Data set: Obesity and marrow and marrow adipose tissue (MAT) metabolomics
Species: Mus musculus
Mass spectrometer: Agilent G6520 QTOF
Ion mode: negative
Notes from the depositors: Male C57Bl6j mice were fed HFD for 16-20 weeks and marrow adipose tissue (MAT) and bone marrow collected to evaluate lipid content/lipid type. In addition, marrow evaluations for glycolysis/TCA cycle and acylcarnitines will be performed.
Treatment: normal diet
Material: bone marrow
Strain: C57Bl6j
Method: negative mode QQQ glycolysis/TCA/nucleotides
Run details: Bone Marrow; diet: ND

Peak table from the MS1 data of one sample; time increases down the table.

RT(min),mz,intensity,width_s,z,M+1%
5.49,1152.988,3.2e3,29,-,-
5.49,889.864,1.8e3,10,-,-
5.49,568.995,1.3e3,40,-,-
5.52,292.988,2.0e3,49,-,-
5.52,126.104,1.3e3,7,-,-
5.54,311.001,2.1e3,8,-,-
5.56,370.954,1.3e3,45,-,-
5.57,1065.947,2.3e3,39,-,-
5.57,376.971,1.4e3,40,-,-
5.57,145.991,1.4e3,45,-,-
5.57,1153.990,1.1e3,27,-,-
5.59,918.951,4.3e3,44,-,-
5.59,457.995,2.0e3,42,-,-
5.59,238.027,1.2e3,13,-,-
5.61,368.958,2.7e3,47,-,-
5.61,292.061,2.3e3,70,-,-
5.61,920.949,1.3e3,37,-,-
5.62,332.959,1.1e3,63,-,-
5.64,976.909,3.8e3,40,1,24
5.64,1063.950,3.1e3,39,1,32
5.64,1123.906,1.9e3,40,-,-
5.64,515.955,1.6e3,41,-,-
5.64,1181.863,1.5e3,44,-,-
5.66,164.001,4.1e3,68,-,-
5.69,974.912,3.9e3,41,-,-
5.69,537.915,3.6e3,53,1,14
5.69,889.868,2.7e3,44,-,-
5.69,1121.908,1.9e3,43,-,-
5.69,391.287,1.2e3,33,-,-
5.69,633.865,1.1e3,8,-,-
5.69,919.953,1.1e3,44,-,-
5.71,329.966,2.0e3,58,-,-
5.72,476.963,2.9e3,54,-,-
5.72,275.003,1.4e3,49,-,-
5.72,434.930,1.2e3,41,-,-
5.72,236.023,1.2e3,21,-,-
5.72,221.022,1.2e3,44,-,-
5.74,770.958,2.2e3,50,-,-
5.74,536.920,1.7e3,46,-,-
5.74,773.952,1.6e3,42,-,-
